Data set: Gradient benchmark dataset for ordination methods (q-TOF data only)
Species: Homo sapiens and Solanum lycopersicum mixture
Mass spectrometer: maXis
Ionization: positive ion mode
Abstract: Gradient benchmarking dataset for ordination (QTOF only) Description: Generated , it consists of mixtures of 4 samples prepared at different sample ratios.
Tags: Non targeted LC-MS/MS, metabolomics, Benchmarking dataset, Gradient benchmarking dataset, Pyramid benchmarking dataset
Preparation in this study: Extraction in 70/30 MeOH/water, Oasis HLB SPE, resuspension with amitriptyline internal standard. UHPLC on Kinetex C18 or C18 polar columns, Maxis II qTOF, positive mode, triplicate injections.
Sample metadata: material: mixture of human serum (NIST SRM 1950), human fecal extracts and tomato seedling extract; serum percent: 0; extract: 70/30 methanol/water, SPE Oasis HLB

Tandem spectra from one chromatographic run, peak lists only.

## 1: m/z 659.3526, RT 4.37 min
91.038 647, 97.027 1345, 107.082 537, 109.027 499, 109.101 662, 121.100 837, 127.038 1532, 133.099 600, 135.115 807, 145.049 1144, 147.116 605, 173.132 640, 183.064 818, 201.075 784, 243.209 1035, 259.204 515, 261.221 2991, 335.258 10000, 336.260 2808, 337.264 602, 413.178 751, 479.301 834

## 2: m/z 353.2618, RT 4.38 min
91.054 2673, 93.069 7671, 95.084 4614, 105.070 3816, 107.084 10000, 109.100 5347, 117.067 3533, 119.085 3657, 121.099 5991, 123.116 3137, 131.085 5396, 133.099 2842, 135.115 5977, 145.100 2377, 149.132 7036, 159.117 3560, 161.132 2537, 173.130 2720, 187.148 2488, 243.209 3467, 261.220 9043, 262.225 2407

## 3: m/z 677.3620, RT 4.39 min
95.084 521, 107.084 510, 109.100 765, 121.100 922, 123.115 678, 133.100 522, 135.115 1123, 145.100 505, 147.116 699, 149.131 1305, 159.116 803, 161.131 732, 163.147 1002, 173.132 1155, 187.147 839, 243.210 2471, 261.221 10000, 262.224 1770, 279.232 678, 335.258 2448, 336.262 601, 353.269 1676

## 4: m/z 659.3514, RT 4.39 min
93.069 586, 97.027 2141, 99.044 614, 101.022 621, 107.086 734, 109.027 817, 121.100 991, 127.037 2262, 133.100 638, 135.116 1116, 145.048 1748, 145.100 864, 147.116 775, 161.133 830, 183.064 1034, 201.076 807, 243.210 827, 261.222 3098, 262.222 935, 335.258 10000, 336.261 2581, 363.250 723

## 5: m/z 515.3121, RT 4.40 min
81.069 858, 95.085 1304, 107.085 2281, 109.099 2515, 121.100 2756, 123.115 1099, 131.082 1464, 133.098 903, 135.115 3064, 145.099 1055, 147.115 1991, 149.132 2233, 159.116 1891, 161.133 984, 163.147 865, 173.132 1282, 187.148 1493, 243.210 3076, 261.221 10000, 262.225 1796, 279.235 867, 335.256 2141

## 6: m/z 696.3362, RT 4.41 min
109.100 790, 149.133 771, 156.037 897, 228.054 975, 243.211 1181, 261.219 4175, 262.227 1203, 277.140 2468, 279.232 800, 321.042 781, 335.256 2252, 347.098 731, 353.269 1252, 358.164 10000, 358.665 3428, 359.168 724, 365.107 991, 421.129 765, 455.110 797, 537.301 9375, 538.302 1019, 615.333 746

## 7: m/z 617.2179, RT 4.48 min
98.975 866, 182.996 1527, 201.007 2094, 242.985 1380, 246.959 1044, 264.969 4396, 282.979 8904, 300.990 10000, 317.177 7556, 318.182 1181, 335.189 4300, 336.194 822, 357.012 816, 375.023 2507, 391.217 1896, 475.989 994, 477.981 1205, 489.186 954, 540.003 2622, 557.204 1759, 599.221 1460, 600.219 822

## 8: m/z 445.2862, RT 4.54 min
121.064 2367, 165.126 2520, 171.117 1603, 173.095 2954, 181.120 2034, 183.115 1764, 185.134 2284, 197.130 1470, 227.142 4866, 245.152 1703, 265.159 2571, 283.167 2382, 301.182 2534, 311.200 2286, 313.215 1715, 331.225 2153, 391.264 2172, 409.273 5063, 410.279 1713, 427.282 10000, 428.287 2681, 445.292 2078

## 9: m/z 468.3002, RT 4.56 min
86.096 297, 104.106 2050, 105.111 464, 121.096 348, 124.992 380, 132.081 286, 147.028 344, 165.047 319, 177.093 442, 184.043 417, 184.073 10000, 185.077 739, 196.061 293, 201.156 377, 258.106 475, 262.252 406, 265.081 370, 285.245 543, 308.264 598, 309.267 319, 320.290 355, 468.305 427

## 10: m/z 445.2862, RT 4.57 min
109.063 2047, 121.063 1780, 125.095 1727, 165.127 2751, 173.096 3521, 181.121 2227, 183.117 1691, 183.136 1886, 185.131 1875, 227.142 3831, 241.158 1711, 245.153 2074, 265.158 2355, 283.169 3464, 301.179 2411, 311.201 1954, 313.215 1913, 331.227 3354, 391.263 2969, 409.273 6621, 427.284 10000, 428.286 3599

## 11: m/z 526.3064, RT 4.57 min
145.101 4558, 147.114 889, 149.133 1862, 159.115 1226, 163.149 643, 185.131 715, 199.147 1929, 201.163 1410, 213.165 1624, 215.180 1156, 225.164 801, 227.143 594, 227.177 1277, 245.154 1080, 247.167 588, 309.257 10000, 310.261 2434, 319.242 584, 337.252 2343, 355.263 3396, 356.265 1010, 373.274 722

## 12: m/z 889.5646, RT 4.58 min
107.085 392, 109.099 425, 145.100 360, 181.130 458, 214.057 371, 227.147 458, 237.165 320, 277.192 392, 295.206 607, 313.199 418, 315.187 429, 331.224 3701, 332.224 447, 402.227 323, 409.277 629, 410.272 502, 427.282 2152, 428.287 712, 430.071 382, 445.295 10000, 446.297 3049, 447.306 593

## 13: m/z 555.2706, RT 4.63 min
95.085 1581, 97.097 637, 107.082 508, 109.101 870, 121.099 2556, 122.105 483, 123.115 629, 127.036 479, 135.116 2793, 139.116 433, 149.132 1515, 150.140 537, 153.125 453, 163.145 657, 190.998 728, 219.210 5225, 220.216 778, 237.222 10000, 238.223 1327, 255.232 529, 311.257 7266, 312.258 824

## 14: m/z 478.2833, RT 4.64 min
97.100 217, 104.105 543, 121.099 185, 143.085 194, 147.119 187, 154.117 207, 165.091 950, 173.094 185, 177.088 205, 184.075 1527, 185.069 214, 193.045 219, 203.105 267, 205.123 251, 207.180 207, 261.183 191, 280.263 219, 306.278 10000, 307.281 2257, 308.290 449, 335.264 308, 449.257 385

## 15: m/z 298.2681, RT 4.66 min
79.054 1400, 82.064 1317, 91.050 1880, 93.068 2830, 95.084 2751, 96.072 575, 100.076 801, 105.069 4460, 107.079 860, 108.080 890, 114.090 593, 119.087 866, 121.099 718, 122.092 949, 133.100 807, 134.094 1068, 136.111 872, 250.253 9336, 251.252 2106, 262.249 3179, 280.260 10000, 281.268 3352

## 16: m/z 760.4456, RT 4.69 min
140.062 3151, 159.028 2417, 184.079 6640, 280.255 4559, 292.187 10000, 743.441 2356

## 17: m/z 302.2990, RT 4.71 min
88.070 5132, 95.084 2297, 106.081 3970, 165.114 2596, 169.067 3522, 258.277 8447, 284.297 10000, 285.300 4149

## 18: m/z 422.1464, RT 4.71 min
201.084 620, 215.098 350, 242.107 593, 243.117 159, 254.109 157, 256.124 1161, 257.130 347, 269.132 271, 270.140 10000, 271.144 1436, 282.136 202, 283.143 149, 284.156 2412, 285.160 455, 300.111 314, 315.138 179, 328.143 373, 342.162 844, 343.164 302, 344.176 1273, 345.187 235, 346.136 230

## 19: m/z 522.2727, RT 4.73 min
95.084 677, 107.086 330, 109.100 828, 119.084 374, 121.101 371, 133.101 440, 135.119 371, 141.064 1604, 165.089 385, 173.019 638, 184.073 366, 245.048 506, 252.270 825, 263.228 608, 264.272 938, 265.250 333, 265.277 391, 337.273 10000, 338.277 2357, 417.305 413, 519.345 991, 520.350 652

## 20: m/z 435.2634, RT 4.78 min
107.081 1778, 131.084 1470, 133.102 2682, 147.114 1309, 150.068 1244, 159.118 2148, 161.130 1244, 175.008 1244, 249.102 1276, 295.154 3004, 309.161 1762, 318.266 1374, 333.240 10000, 334.249 1906, 357.238 1874, 375.252 5832, 376.243 2828, 433.253 3004

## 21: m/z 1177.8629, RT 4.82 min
195.138 106, 215.180 114, 243.211 126, 321.257 146, 339.268 523, 340.268 181, 357.278 10000, 358.282 2445, 359.284 409, 375.288 1436, 376.291 328, 767.581 118, 785.590 657, 786.595 207

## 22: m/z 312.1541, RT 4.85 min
103.052 1265, 105.068 253, 112.075 344, 131.050 1411, 135.043 291, 138.090 604, 141.068 9209, 142.070 1156, 159.044 561, 160.049 597, 161.059 533, 168.058 268, 169.063 10000, 170.065 932, 187.079 311, 197.059 4124, 198.062 799, 199.075 2666, 200.087 379, 209.066 246, 227.071 4387, 228.070 588

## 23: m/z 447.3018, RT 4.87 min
107.084 1250, 133.100 3257, 145.101 2070, 157.099 1621, 159.119 1931, 171.113 1316, 173.131 3191, 175.147 1198, 185.130 2010, 187.146 4299, 188.149 1284, 197.134 1381, 215.141 1707, 279.210 1559, 297.222 5518, 315.230 10000, 316.237 1516, 333.242 2284, 411.288 7012, 412.292 1992, 429.301 5439, 430.294 1310

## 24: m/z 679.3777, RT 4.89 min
95.083 845, 109.099 1097, 123.114 771, 133.100 760, 135.116 676, 147.118 851, 149.132 565, 151.146 635, 161.131 914, 163.061 508, 163.146 1155, 165.164 800, 175.148 998, 179.178 640, 189.164 640, 245.226 7314, 246.230 1169, 263.237 10000, 264.239 1680, 337.274 6372, 338.277 1873, 622.036 516

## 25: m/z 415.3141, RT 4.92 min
105.069 1085, 133.101 1428, 135.117 1636, 143.085 1227, 145.099 1980, 147.114 1997, 157.102 1536, 159.115 2407, 161.132 1945, 171.116 1262, 173.133 1293, 185.132 1393, 199.148 2443, 213.166 2673, 227.181 3994, 254.202 1215, 255.208 1671, 277.210 1049, 289.212 2786, 315.230 1594, 397.310 10000, 398.312 4421

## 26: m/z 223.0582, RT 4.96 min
149.008 631, 151.031 804, 165.033 639, 169.034 1616, 189.017 1088, 190.962 765, 190.999 4062, 194.993 899, 198.992 836, 207.032 5259, 209.011 10000, 210.009 962, 211.012 742

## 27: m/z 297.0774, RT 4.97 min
107.085 421, 207.033 1530, 223.025 617, 225.041 5059, 226.042 731, 227.023 1143, 228.025 578, 229.006 1042, 247.009 473, 248.986 1477, 249.986 598, 250.998 827, 265.019 3408, 266.021 1462, 266.954 497, 266.999 7915, 268.000 2175, 269.003 1677, 281.052 3140, 283.030 10000, 284.029 3452, 285.028 1759

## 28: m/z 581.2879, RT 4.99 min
95.083 1315, 109.100 1613, 119.084 547, 121.100 1090, 123.117 803, 133.100 639, 135.115 909, 147.115 835, 149.132 777, 151.145 611, 161.132 1184, 163.147 1345, 165.164 905, 175.149 787, 179.179 618, 189.164 1119, 245.225 7231, 246.231 1250, 263.237 10000, 264.240 1583, 337.273 3889, 338.275 840

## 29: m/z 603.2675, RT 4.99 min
109.100 278, 149.020 424, 206.993 192, 212.978 237, 230.995 529, 249.005 1294, 282.979 161, 293.167 179, 295.107 196, 323.042 163, 337.200 235, 337.275 215, 341.053 744, 359.258 178, 377.264 10000, 378.269 2935, 379.277 346, 469.281 324, 485.287 155, 505.318 205, 584.364 207, 603.274 477

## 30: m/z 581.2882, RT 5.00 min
95.084 1313, 109.100 1582, 121.099 975, 123.116 1451, 133.100 1163, 135.114 850, 137.129 789, 147.115 931, 149.130 1016, 151.145 735, 161.131 1210, 163.148 1169, 165.164 755, 175.147 1204, 179.177 564, 189.165 611, 245.226 6426, 246.229 1110, 263.236 10000, 264.240 1925, 337.272 3479, 338.276 956

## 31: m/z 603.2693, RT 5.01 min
115.034 518, 133.026 275, 149.020 193, 167.089 160, 187.044 170, 212.985 320, 230.945 160, 230.993 720, 245.228 249, 249.003 1362, 295.113 179, 339.225 189, 340.215 164, 341.051 709, 377.265 10000, 378.269 3542, 379.281 287, 419.278 214, 469.293 252, 489.293 237, 585.273 329, 603.270 906

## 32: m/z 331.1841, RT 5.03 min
149.058 793, 173.059 1780, 183.080 990, 187.075 580, 191.106 2808, 197.095 2207, 200.083 792, 203.107 1071, 205.120 742, 211.111 737, 215.106 10000, 216.110 1519, 217.121 1163, 225.127 3252, 229.122 1782, 242.130 648, 243.137 2427, 245.153 576, 267.174 3364, 268.180 561, 285.184 4556, 286.189 870

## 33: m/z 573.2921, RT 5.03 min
95.083 103, 98.982 518, 109.025 126, 109.099 193, 155.010 1505, 173.020 351, 239.236 403, 257.249 142, 261.037 441, 313.273 10000, 314.276 2260, 315.280 186, 317.064 135, 335.069 154, 393.238 121

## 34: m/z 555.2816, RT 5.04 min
77.038 311, 95.085 541, 98.983 2798, 109.024 431, 109.101 296, 123.116 514, 155.009 10000, 156.013 338, 165.166 269, 169.198 320, 197.082 251, 221.226 272, 239.237 1710, 240.240 667, 243.031 365, 313.273 5894, 314.277 1427, 317.063 894, 318.061 299, 337.168 269, 393.247 314, 553.286 293

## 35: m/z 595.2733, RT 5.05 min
120.965 1129, 155.008 513, 176.992 1746, 184.074 499, 195.002 611, 203.053 3625, 204.059 471, 265.009 5620, 266.010 509, 267.125 691, 283.019 9902, 284.025 569, 284.041 630, 313.271 10000, 314.275 2123, 353.270 1041, 357.058 1321, 415.189 663, 415.224 5938, 416.224 2030, 433.231 4209, 577.271 863

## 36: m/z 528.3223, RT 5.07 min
133.099 918, 135.115 1296, 136.039 969, 147.116 1254, 149.131 1121, 154.049 998, 161.132 1322, 177.127 1223, 187.147 911, 201.163 1384, 211.147 1384, 215.178 2542, 218.081 1299, 229.159 1918, 229.194 987, 236.091 3794, 297.257 889, 321.257 2979, 339.267 5083, 340.270 1309, 492.311 10000, 493.313 3174

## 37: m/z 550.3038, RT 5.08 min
131.085 496, 135.114 1043, 138.056 470, 139.072 645, 176.032 573, 184.072 1962, 229.160 655, 236.091 496, 337.204 950, 339.266 428, 398.271 428, 486.266 511, 492.311 878, 493.313 1188, 504.281 583, 514.293 568, 515.290 661, 532.305 10000, 533.305 4593, 534.310 764, 548.270 2033, 548.740 428

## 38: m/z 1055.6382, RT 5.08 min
236.096 188, 321.259 220, 339.269 891, 340.271 184, 492.310 10000, 493.314 3123, 494.316 467, 510.320 2820, 511.322 951, 512.328 172, 528.333 2375, 529.334 848, 530.341 209, 531.262 116

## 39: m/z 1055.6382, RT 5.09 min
321.257 232, 339.268 1208, 340.272 236, 357.279 222, 396.218 103, 492.310 10000, 493.315 2766, 494.319 575, 510.322 2389, 511.325 1082, 512.326 188, 528.331 1957, 529.335 614, 530.333 171

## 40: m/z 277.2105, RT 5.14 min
77.034 1006, 79.053 912, 81.069 1740, 91.052 6025, 92.060 1295, 93.069 10000, 94.072 623, 95.083 1517, 96.084 701, 105.069 4597, 106.076 900, 107.086 7373, 108.087 656, 109.098 1306, 119.084 1289, 121.097 828, 133.098 1439, 135.116 2196, 147.112 856, 149.128 706, 171.113 573, 185.128 706

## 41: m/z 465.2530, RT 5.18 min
98.983 5469, 109.095 532, 121.103 1565, 134.985 734, 135.123 593, 136.999 1014, 149.133 599, 151.073 2915, 155.009 10000, 161.137 1052, 165.091 819, 177.088 697, 179.106 691, 203.101 813, 237.219 1033, 256.232 526, 311.213 599, 311.256 6094, 312.262 1119, 313.267 623, 325.279 1656, 326.277 519

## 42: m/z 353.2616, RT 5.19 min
81.068 1897, 91.053 2700, 93.068 4619, 95.083 5366, 105.068 2903, 107.084 6670, 109.101 6226, 119.083 2817, 121.100 5024, 131.084 5850, 133.101 2573, 135.116 6772, 145.100 4033, 147.116 2101, 149.132 4050, 159.116 3357, 163.147 2690, 173.131 4014, 187.148 2827, 243.211 2155, 261.221 10000, 262.224 2458

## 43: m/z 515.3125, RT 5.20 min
93.068 978, 95.084 1603, 107.085 2428, 109.100 2073, 121.100 1766, 123.115 981, 131.084 938, 133.100 1354, 135.115 2012, 145.101 1343, 147.116 1285, 149.131 2399, 159.115 1925, 161.131 981, 163.146 1194, 173.131 2289, 187.146 1387, 243.211 2815, 261.221 10000, 262.224 1892, 335.257 2308, 353.268 781

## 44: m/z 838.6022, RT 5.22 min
104.105 5818, 121.100 2960, 133.101 2960, 159.111 2983, 161.131 7533, 173.131 2592, 187.036 2568, 255.215 10000, 261.227 5306, 273.217 5967, 307.227 5626, 347.185 4033, 484.253 2885, 537.301 6015, 538.298 5551, 542.313 2909, 598.463 3375, 695.481 4867, 760.493 3348, 820.592 3031, 821.621 2837, 835.482 2714

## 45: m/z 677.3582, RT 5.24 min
156.037 463, 259.085 505, 313.275 496, 347.090 907, 347.166 664, 347.675 575, 348.174 712, 365.105 1803, 366.108 399, 421.131 649, 515.319 10000, 516.323 2530, 517.326 530, 674.882 539

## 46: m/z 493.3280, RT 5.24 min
81.067 813, 95.084 1170, 98.978 591, 109.099 2303, 123.114 813, 137.133 1003, 149.093 1041, 155.009 923, 165.090 1176, 179.071 1644, 184.072 1663, 201.015 684, 236.150 671, 237.033 831, 239.235 5112, 240.233 751, 257.244 1090, 258.259 573, 313.274 10000, 314.278 2544, 331.280 788, 335.253 511

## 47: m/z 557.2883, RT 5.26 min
95.084 881, 109.027 147, 109.100 880, 110.035 130, 110.103 131, 111.116 137, 123.115 466, 127.039 203, 137.132 411, 151.146 180, 165.162 236, 184.073 310, 191.001 496, 221.226 552, 239.236 6104, 240.240 925, 257.247 1552, 258.250 288, 313.273 10000, 314.276 2347, 315.281 164, 331.282 177

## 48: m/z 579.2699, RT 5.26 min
115.035 226, 146.970 156, 149.020 285, 155.011 260, 212.980 231, 230.992 1066, 231.997 231, 249.003 988, 250.011 112, 251.002 144, 265.245 117, 313.271 150, 341.050 519, 353.266 10000, 354.270 2485, 355.272 181, 375.022 129, 395.272 430, 396.283 182, 445.291 184, 479.316 116, 481.307 239

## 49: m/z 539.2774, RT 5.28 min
85.028 1180, 95.083 2690, 97.025 1355, 99.043 2080, 109.028 4810, 109.099 1833, 110.036 2773, 111.043 5728, 127.037 6660, 132.995 7095, 137.132 1238, 151.006 1439, 165.085 1199, 172.989 4719, 191.001 10000, 221.225 1193, 239.236 6904, 257.246 2489, 313.274 5522, 314.268 1530, 537.303 2152, 539.279 2119

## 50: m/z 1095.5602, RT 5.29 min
109.026 164, 109.099 138, 111.041 127, 127.037 143, 132.994 125, 151.004 116, 191.000 580, 209.012 347, 239.236 2700, 240.241 422, 257.248 284, 265.037 148, 313.273 1121, 314.279 189, 537.302 134, 539.288 10000, 540.290 2739, 541.289 790

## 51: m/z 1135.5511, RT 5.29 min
230.994 550, 249.003 253, 313.275 242, 341.050 457, 343.024 104, 353.265 9194, 354.270 1746, 355.270 193, 539.284 241, 561.276 241, 579.280 10000, 580.286 2430, 581.285 656, 597.278 111

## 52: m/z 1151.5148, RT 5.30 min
353.264 123, 369.231 108, 375.026 277, 577.237 259, 578.239 142, 579.237 105, 579.294 104, 595.246 10000, 596.247 2810, 597.253 782, 598.256 193, 599.224 108, 601.269 113, 613.258 1022, 614.255 283, 615.269 176, 636.271 193, 821.277 131, 925.523 188

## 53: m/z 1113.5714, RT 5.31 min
97.100 143, 109.098 149, 111.117 189, 191.001 296, 209.012 154, 221.227 519, 239.237 7344, 240.239 1255, 257.249 723, 258.255 279, 313.273 10000, 314.276 2220, 315.279 238, 331.283 4958, 332.281 583, 353.263 192, 465.245 341, 539.291 1577, 540.300 249, 541.282 161, 561.267 156, 579.274 137

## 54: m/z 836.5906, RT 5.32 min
114.092 674, 123.075 347, 127.109 350, 129.051 370, 135.112 393, 144.139 327, 149.135 354, 159.121 519, 171.117 443, 185.132 357, 205.159 304, 253.193 1521, 254.198 347, 255.211 559, 261.222 410, 397.330 298, 423.268 506, 582.849 1339, 595.244 612, 596.242 433, 818.590 734, 836.603 10000

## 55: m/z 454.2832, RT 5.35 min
89.058 431, 95.086 737, 98.967 602, 98.984 726, 109.100 451, 117.091 508, 121.101 472, 135.082 514, 149.008 514, 155.008 1235, 173.094 524, 202.164 477, 215.175 664, 229.049 431, 229.193 519, 239.237 1245, 257.246 1458, 258.252 446, 282.281 876, 311.095 431, 313.272 10000, 314.274 1587

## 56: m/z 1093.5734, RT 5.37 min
109.027 303, 109.100 274, 111.043 172, 125.130 106, 127.039 265, 191.002 579, 209.010 311, 221.226 123, 239.237 3196, 240.240 575, 257.246 465, 265.037 333, 313.274 1210, 314.277 420, 355.283 154, 537.303 9351, 538.307 2712, 539.198 231, 539.288 10000, 540.291 2288, 541.287 303, 579.279 169

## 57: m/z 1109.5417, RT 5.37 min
99.108 208, 155.072 181, 213.100 219, 239.238 1161, 300.984 241, 313.268 1809, 331.285 793, 470.232 172, 537.292 181, 539.295 433, 540.291 265, 595.092 206, 595.247 10000, 596.254 2301, 597.240 927, 598.252 181, 613.253 1324, 614.259 334, 615.245 201, 622.038 296, 636.274 489

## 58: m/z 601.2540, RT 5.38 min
98.981 911, 135.118 706, 137.090 399, 149.128 384, 155.008 1405, 161.136 450, 163.151 432, 175.146 487, 177.006 410, 203.179 648, 247.243 556, 248.241 351, 261.039 505, 265.250 919, 270.985 706, 275.044 439, 317.175 362, 339.288 10000, 340.292 1921, 341.306 355, 558.011 724, 595.258 505

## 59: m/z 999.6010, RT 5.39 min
173.132 1919, 175.148 2008, 187.148 4734, 189.163 2666, 191.142 2974, 191.179 2649, 201.162 4036, 203.177 4558, 235.132 6313, 247.170 1761, 313.272 2446, 391.300 3896, 393.318 1615, 409.310 1731, 419.296 1552, 435.288 4126, 437.304 10000, 438.309 3123, 439.319 2247, 453.299 2712, 455.312 2976, 481.294 4109

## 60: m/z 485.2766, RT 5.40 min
109.102 1517, 135.116 804, 155.010 875, 183.108 551, 186.969 804, 257.245 1277, 311.256 931, 313.273 10000, 314.276 3394, 317.175 727

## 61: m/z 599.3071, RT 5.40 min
98.981 807, 133.101 950, 155.007 2168, 163.149 970, 187.151 1129, 189.162 604, 191.182 683, 265.251 1392, 270.984 797, 282.976 609, 300.995 797, 302.993 614, 304.979 619, 331.220 872, 339.288 10000, 340.293 2910, 345.019 906, 358.029 673, 507.247 599, 529.292 604, 596.250 1005, 597.243 2045

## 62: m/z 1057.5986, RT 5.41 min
184.074 10000, 335.265 3319, 423.287 4046, 523.299 3765, 539.283 6314, 540.286 4977, 595.246 8092, 601.261 7327, 622.046 4248

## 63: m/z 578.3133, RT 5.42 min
98.982 405, 119.085 338, 148.970 350, 149.017 347, 187.147 482, 230.994 2389, 232.998 314, 249.005 931, 250.002 282, 281.130 364, 313.262 347, 323.039 417, 341.049 764, 341.269 261, 353.265 10000, 354.266 981, 355.262 417, 395.275 450, 445.294 508, 481.320 426, 507.247 385, 561.270 273
